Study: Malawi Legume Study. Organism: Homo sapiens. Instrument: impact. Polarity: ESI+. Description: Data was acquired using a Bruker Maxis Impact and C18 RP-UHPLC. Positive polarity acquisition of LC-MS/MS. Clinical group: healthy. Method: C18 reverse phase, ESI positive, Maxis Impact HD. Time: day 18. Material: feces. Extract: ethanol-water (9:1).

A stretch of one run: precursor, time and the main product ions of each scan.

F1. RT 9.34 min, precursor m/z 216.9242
mz,Int.
80.9468,1.00
90.9718,0.42
91.9840,0.16
133.9303,0.19
134.0915,0.15
147.0894,0.17
148.0091,0.28
149.0986,0.19
150.0630,0.15
164.1490,0.21
178.1082,0.18
184.8226,0.28
199.0992,0.23
215.1599,0.29

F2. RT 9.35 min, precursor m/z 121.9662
mz,Int.
94.8647,0.14
110.0173,0.30
121.9659,1.00

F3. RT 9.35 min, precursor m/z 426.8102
mz,Int.
90.9756,1.00
91.9786,0.10
158.9630,0.07
165.0928,0.06
181.1023,0.06
188.9874,0.06
190.9027,0.04
191.0191,0.05
194.0439,0.06
203.0348,0.07
210.1118,0.05
216.9155,0.07
221.1112,0.10
226.9441,0.04
231.0630,0.06
233.0259,0.08
236.8592,0.06
237.0501,0.07
242.8503,0.04
243.2890,0.05
252.8801,0.07
256.0092,0.05
257.0262,0.06
263.9620,0.07
276.9061,0.05
321.0625,0.04
343.2136,0.05
379.3049,0.05
380.3926,0.05
385.1424,0.06
394.1638,0.08
408.3843,0.18
423.9839,0.08
424.5034,0.08
425.1068,0.07
425.1930,0.10

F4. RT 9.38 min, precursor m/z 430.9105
mz,Int.
90.9754,0.17
120.0433,0.10
155.0086,0.05
158.9604,0.21
165.0910,0.05
168.0346,0.07
175.1126,0.06
179.0306,0.05
184.8869,0.06
188.8915,0.08
193.0523,0.08
221.1492,0.08
226.9509,1.00
228.8833,0.07
249.1000,0.05
252.8697,0.06
295.8791,0.06
298.0946,0.05
320.8661,0.07
348.9757,0.05
428.1241,0.07
428.2826,0.06
429.2794,0.12
429.3039,0.16

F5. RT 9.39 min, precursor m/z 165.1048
mz,Int.
80.0510,0.05
81.0418,0.05
83.0593,0.09
107.0101,0.04
107.0624,0.03
107.9678,0.04
121.0710,0.06
122.0875,0.05
123.0685,0.05
124.0862,1.00
125.0682,0.09
125.0905,0.05
126.0682,0.06
139.1253,0.03
148.0884,0.09
149.0714,0.06

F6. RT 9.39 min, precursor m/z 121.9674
mz,Int.
121.9648,1.00
122.0949,0.48

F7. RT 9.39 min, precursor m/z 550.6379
mz,Int.
80.9486,0.30
90.9757,0.41
145.0864,0.14
158.9509,0.16
164.1579,0.16
174.0580,0.15
212.9024,0.13
216.9281,0.46
218.9227,0.27
220.0031,0.17
226.9532,0.13
243.9456,0.20
258.0161,0.17
263.2540,0.16
264.2686,0.20
265.8874,0.14
278.0932,0.17
282.2790,0.28
298.3009,0.14
298.3463,1.00
298.6748,0.20
299.3377,0.14
321.8519,0.26
378.9114,0.14
441.8332,0.16
480.7480,0.15
527.5317,0.18
530.8476,0.33
536.5146,0.23
544.0884,0.19
545.9169,0.14
547.3802,0.17
547.5514,0.13
548.9980,0.13

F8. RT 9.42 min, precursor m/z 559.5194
mz,Int.
87.0468,0.06
90.9754,0.33
106.9516,0.10
132.9488,0.07
158.9635,0.28
169.0444,0.08
180.9706,0.15
185.9923,0.06
218.9234,0.09
226.0474,0.06
226.9523,0.44
262.2558,0.07
295.8843,0.08
306.1699,0.08
308.8075,0.06
319.9592,0.06
322.9738,0.07
326.8731,0.18
347.0129,0.10
348.9889,0.11
352.8015,0.13
352.8938,0.07
357.1915,0.12
380.9038,0.07
389.1309,0.07
408.1553,0.06
420.8883,0.08
421.8149,0.07
434.2785,0.06
493.9561,0.07
516.3345,0.08
536.8626,0.11
557.2524,0.11
557.2891,0.06
557.3682,0.08
559.5251,1.00

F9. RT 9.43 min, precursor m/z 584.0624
mz,Int.
80.9451,0.48
81.0290,0.31
82.9454,0.78
91.9412,0.27
142.0352,0.31
158.9624,0.52
178.9724,0.22
184.8896,0.23
215.1649,0.31
226.9497,0.46
243.9576,0.39
248.8330,0.25
284.7923,0.23
290.1346,0.28
295.1581,0.40
297.3052,0.36
300.2910,0.32
322.8288,0.27
331.9355,0.37
352.8944,0.42
371.2422,0.40
376.8947,0.29
408.9081,0.27
415.0146,0.25
415.1994,0.25
421.1912,0.23
456.8438,0.71
495.8612,0.34
514.9843,0.24
530.9622,0.27
551.3682,0.32
562.4350,0.23
577.0672,0.28
581.2852,0.34
581.7495,0.37
582.3669,1.00

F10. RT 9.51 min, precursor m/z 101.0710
mz,Int.
83.0860,0.10
101.0703,1.00

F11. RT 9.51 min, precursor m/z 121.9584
mz,Int.
105.0448,1.00

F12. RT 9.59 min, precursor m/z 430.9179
mz,Int.
85.1008,0.07
90.9760,0.43
91.9846,0.04
104.0085,0.05
107.9664,0.10
148.0444,0.06
152.9652,0.07
158.9619,0.26
170.0341,0.11
176.9727,0.05
197.0367,0.05
226.9509,1.00
233.0275,0.05
242.8570,0.06
249.0777,0.06
258.0080,0.08
262.9979,0.09
293.0206,0.08
294.0869,0.04
294.9374,0.12
295.8960,0.07
296.8938,0.05
296.9592,0.05
315.1839,0.07
317.8848,0.06
319.0464,0.06
320.8306,0.05
340.1590,0.06
365.0222,0.09
386.8513,0.07
428.3093,0.12
428.4327,0.05
428.7428,0.05
429.2853,0.22
429.3166,0.17
429.4143,0.05

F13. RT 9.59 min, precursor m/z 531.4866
mz,Int.
90.9772,0.05
158.9665,0.09
168.9652,0.01
190.0224,0.01
191.0187,0.01
191.7849,0.01
196.8701,0.01
216.9754,0.01
223.0966,0.01
226.9226,0.01
226.9521,0.24
262.2052,0.01
267.0786,0.01
293.1338,0.01
296.8654,0.01
310.8298,0.01
325.0194,0.01
326.8441,0.01
326.9990,0.01
330.1680,0.01
333.3229,0.01
360.9051,0.01
362.9208,0.02
364.9633,0.01
379.9908,0.01
394.9863,0.01
416.9638,0.01
436.9379,0.01
464.9911,0.01
479.0749,0.01
510.0026,0.01
517.1931,0.01
518.2841,0.01
529.2739,0.01
529.3978,0.02
531.4860,1.00

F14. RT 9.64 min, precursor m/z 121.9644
mz,Int.
84.4177,0.11
121.9668,1.00

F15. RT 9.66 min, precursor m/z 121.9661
mz,Int.
121.0874,0.12
121.9637,1.00
122.0937,0.22

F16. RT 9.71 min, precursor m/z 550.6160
mz,Int.
80.9503,0.10
84.9868,0.13
158.9656,0.17
190.0158,0.13
203.1042,0.10
216.9261,0.28
226.9478,0.20
232.8473,0.11
233.0211,0.10
235.8827,0.09
243.9399,0.10
254.9851,0.10
257.0917,0.13
287.0805,0.09
298.3513,1.00
299.3508,0.45
313.2726,0.13
326.1383,0.13
333.0245,0.14
345.2272,0.22
346.2528,0.09
353.4051,0.11
379.9174,0.13
385.1779,0.10
413.2195,0.11
427.1128,0.10
484.9416,0.11
502.0569,0.11
506.9258,0.09
542.4979,0.09
547.3807,0.10
548.3789,0.14
548.6396,0.10

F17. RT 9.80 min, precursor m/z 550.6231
mz,Int.
87.9802,0.01
90.9752,0.02
107.9631,0.01
137.0573,0.01
145.9991,0.01
158.9615,0.01
166.1820,0.01
169.0841,0.01
182.9618,0.01
212.0383,0.01
216.9225,0.05
226.9429,0.01
247.9582,0.01
288.8321,0.01
296.3262,0.01
298.2726,0.02
298.3476,0.12
299.3533,0.02
316.8522,0.01
325.9616,0.01
346.1360,0.01
347.0042,0.01
356.9343,0.01
383.0064,0.01
383.9767,0.01
444.8729,0.01
461.0044,0.01
486.9730,0.01
490.0063,0.01
491.0291,0.01
532.2275,0.01
543.5188,0.01
547.2600,0.01
547.4380,0.01
548.3279,0.01
550.6278,1.00

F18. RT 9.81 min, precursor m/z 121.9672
mz,Int.
106.0648,0.17
121.9646,1.00

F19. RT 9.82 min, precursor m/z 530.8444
mz,Int.
90.9757,0.28
101.0708,0.05
148.0103,0.07
158.9652,0.50
159.1127,0.07
169.0316,0.06
184.8873,0.05
191.0228,0.18
216.9265,0.04
218.9083,0.04
226.8967,0.05
226.9519,1.00
229.9339,0.06
240.9949,0.07
252.8835,0.05
267.0965,0.05
270.0991,0.06
277.9280,0.04
289.2722,0.11
292.9999,0.04
294.9493,0.04
308.9723,0.06
317.0060,0.05
329.2401,0.06
395.0563,0.05
417.2974,0.05
455.3360,0.07
461.1567,0.04
462.9781,0.08
469.2235,0.06
491.0057,0.05
527.4244,0.05
528.9849,0.05
529.0322,0.05
529.2095,0.04
529.3301,0.09

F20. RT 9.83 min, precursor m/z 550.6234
mz,Int.
80.9487,0.01
120.9836,0.01
154.9906,0.01
158.9659,0.02
177.0861,0.01
185.9417,0.02
213.0101,0.01
216.0783,0.01
216.9199,0.05
218.9211,0.01
226.9486,0.01
227.9539,0.01
243.9497,0.01
248.8563,0.01
296.3246,0.02
298.3474,0.05
299.3482,0.02
312.0378,0.01
312.9081,0.01
337.1698,0.01
341.8029,0.01
354.9731,0.01
381.0024,0.01
396.9137,0.01
419.9529,0.01
435.4741,0.01
438.8428,0.01
450.5122,0.01
484.9596,0.01
530.3780,0.01
547.4656,0.01
548.3378,0.01
548.4692,0.01
548.6107,0.01
548.6855,0.01
550.6285,1.00

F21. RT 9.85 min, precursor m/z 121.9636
mz,Int.
98.9465,0.17
121.9650,1.00

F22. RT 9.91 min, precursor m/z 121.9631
mz,Int.
107.0745,0.13
121.9654,1.00

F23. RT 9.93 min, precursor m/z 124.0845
mz,Int.
83.0594,0.02
124.0864,1.00

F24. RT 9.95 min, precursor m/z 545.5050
mz,Int.
90.9756,0.23
107.9677,0.05
124.0895,0.06
135.0068,0.10
175.0099,0.09
178.0154,0.07
207.0152,0.06
243.9379,0.05
251.1253,0.05
252.8818,0.09
264.2176,0.05
278.0318,0.05
296.1415,0.07
298.3424,0.19
308.8828,0.06
309.1281,0.05
317.2132,0.09
317.8702,0.06
318.8792,0.05
329.9513,0.06
337.0840,0.07
340.0100,0.05
341.2033,0.09
347.9854,0.05
376.9423,0.10
381.2362,0.06
410.0466,0.09
428.0663,0.06
432.3833,0.05
432.8644,0.07
472.9716,0.07
505.2698,0.05
529.4975,0.06
542.5255,0.07
543.4247,0.07
545.4991,1.00

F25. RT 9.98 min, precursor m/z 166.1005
mz,Int.
84.0431,0.04
96.9174,0.02
124.0870,0.59
125.0814,0.09
149.0796,0.03
166.0974,1.00

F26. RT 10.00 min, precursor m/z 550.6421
mz,Int.
87.0440,0.10
107.9670,0.10
158.9636,0.12
173.0231,0.13
189.0211,0.13
203.1306,0.13
215.0209,0.11
226.9538,0.50
242.2842,0.14
243.9470,0.31
295.2723,0.15
296.3326,0.21
298.3445,1.00
299.1315,0.13
299.3465,0.27
310.9456,0.11
313.9822,0.11
318.9942,0.11
325.1597,0.11
327.2240,0.24
375.9915,0.13
377.2668,0.11
382.9140,0.11
425.1319,0.12
460.4589,0.13
481.0012,0.15
481.2328,0.14
483.0115,0.10
509.0262,0.11
530.3621,0.11
547.7046,0.10
548.6103,0.25

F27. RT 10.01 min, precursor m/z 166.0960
mz,Int.
124.0629,0.08
124.0869,0.89
125.0669,0.07
125.0877,0.23
126.0648,0.04
139.1182,0.06
148.0833,0.09
166.0986,1.00

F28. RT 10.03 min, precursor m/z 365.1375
mz,Int.
90.9768,0.53
136.0073,0.06
141.0775,0.07
158.9352,0.06
158.9644,0.73
162.9922,0.06
168.0390,0.05
170.0331,0.11
192.0713,0.05
198.0700,0.07
226.9507,0.81
230.0257,0.05
234.0113,0.06
241.2679,0.07
243.0623,0.05
249.1151,0.09
252.8683,0.08
277.1786,0.06
278.8869,0.06
290.7025,0.12
298.9442,0.06
298.9729,0.10
299.1204,0.09
299.1419,0.08
300.2983,0.08
318.3163,0.06
322.9857,0.08
345.1760,0.06
363.1428,0.09
363.1729,0.10
363.2492,0.05
365.1326,1.00

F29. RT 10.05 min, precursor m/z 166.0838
mz,Int.
83.0639,0.12
84.0458,0.08
109.0985,0.07
120.0814,0.37
123.0537,0.04
124.0893,1.00
125.0711,0.20
148.0883,0.05
150.0640,0.05

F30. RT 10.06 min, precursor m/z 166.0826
mz,Int.
83.0610,0.08
84.0437,0.05
103.0542,0.05
109.0571,0.08
120.0413,0.05
120.0788,0.61
121.0814,0.08
124.0856,1.00
124.9472,0.06
125.0697,0.24
125.0928,0.12
131.0458,0.06
144.0000,0.06
149.0623,0.05
149.0842,0.15

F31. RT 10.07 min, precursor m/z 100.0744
mz,Int.
83.0651,0.08
83.0829,0.14
100.0751,1.00

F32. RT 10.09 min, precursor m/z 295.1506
mz,Int.
90.9763,1.00
123.1187,0.06
145.9375,0.06
158.0723,0.05
158.8765,0.06
158.9649,0.79
161.0191,0.10
176.9705,0.05
183.9008,0.04
191.0162,0.05
192.9651,0.05
226.9502,0.79
227.2588,0.05
249.1117,0.08
250.8782,0.05
253.1632,0.06
295.1491,0.15

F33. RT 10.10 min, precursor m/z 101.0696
mz,Int.
100.0731,0.06
100.1105,0.14
101.0709,1.00
101.1117,0.03

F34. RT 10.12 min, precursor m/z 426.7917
mz,Int.
87.9767,0.07
90.9555,0.12
90.9757,1.00
111.0072,0.08
123.0407,0.06
149.0163,0.09
158.9751,0.10
163.0040,0.11
184.8850,0.07
189.0150,0.07
190.9009,0.15
226.9521,0.27
240.9909,0.05
289.9388,0.08
295.1034,0.05
346.9764,0.06
351.1769,0.05
353.1512,0.08
358.2514,0.06
358.9869,0.08
359.0339,0.06
362.9257,0.07
368.2577,0.05
379.1987,0.08
381.1668,0.05
423.3235,0.05
424.3875,0.08
424.4911,0.05

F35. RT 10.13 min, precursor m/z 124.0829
mz,Int.
83.0587,0.01
83.0863,0.01
84.0409,0.01
107.0582,0.01
124.0862,1.00

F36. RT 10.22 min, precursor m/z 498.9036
mz,Int.
90.9768,0.20
129.1020,0.06
132.9872,0.04
158.9596,0.20
162.0464,0.06
162.9909,0.06
184.8893,0.04
185.8825,0.05
190.0169,0.04
194.0773,0.07
195.9742,0.04
209.0840,0.04
226.0452,0.05
226.8977,0.12
226.9507,1.00
227.9534,0.07
228.9608,0.04
232.9801,0.04
255.1138,0.04
265.9454,0.05
270.0743,0.06
277.0714,0.07
294.0002,0.04
294.8678,0.04
311.1672,0.09
331.0120,0.04
361.0519,0.04
362.9259,0.13
369.9928,0.08
399.2368,0.04
457.2910,0.06
459.9893,0.05
495.8116,0.07
496.3049,0.05
496.8403,0.10
497.2403,0.05

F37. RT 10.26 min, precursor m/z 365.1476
mz,Int.
80.9467,0.08
90.9761,0.83
91.9776,0.05
158.9658,0.75
162.9972,0.25
176.0566,0.05
176.9758,0.06
191.0147,0.09
198.0749,0.04
204.1366,0.04
213.0062,0.05
226.8883,0.09
226.9513,1.00
227.9514,0.16
228.9851,0.03
230.9899,0.04
234.0073,0.06
235.0801,0.05
251.1304,0.07
252.8643,0.07
260.9618,0.05
298.9666,0.10
307.1286,0.05
313.1140,0.07
321.9138,0.08
331.3366,0.04
332.0986,0.04
338.1568,0.06
363.1992,0.09
363.2434,0.04

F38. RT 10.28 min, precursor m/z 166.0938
mz,Int.
84.0431,0.23
120.0793,0.12
124.0662,0.10
124.0878,1.00
125.0807,0.10
126.0643,0.06
126.1036,0.04
148.0875,0.05
149.0828,0.04
149.1022,0.04

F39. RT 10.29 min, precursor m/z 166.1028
mz,Int.
81.0380,0.04
84.0421,0.10
97.0485,0.06
107.0630,0.05
108.0809,0.05
123.0884,0.07
124.0881,1.00
125.0721,0.09
126.0595,0.05
126.1171,0.11
148.0830,0.12
149.0779,0.05

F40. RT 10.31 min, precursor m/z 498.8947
mz,Int.
90.9775,0.12
91.9792,0.06
158.9217,0.06
158.9610,0.46
159.9645,0.05
170.0336,0.05
180.9603,0.04
184.8862,0.05
204.9715,0.07
224.9608,0.10
226.9499,1.00
233.0250,0.08
243.9363,0.05
247.3132,0.09
292.9655,0.06
294.9365,0.06
316.9565,0.05
321.9277,0.06
333.0930,0.06
362.9251,0.16
364.8896,0.06
366.2575,0.05
393.2553,0.05
402.2724,0.07
408.8816,0.04
429.2043,0.05
430.8950,0.06
432.9550,0.05
450.9315,0.06
459.0151,0.07
495.8071,0.05
496.2145,0.07
496.3048,0.09
496.4975,0.10
496.5712,0.08
496.8263,0.05
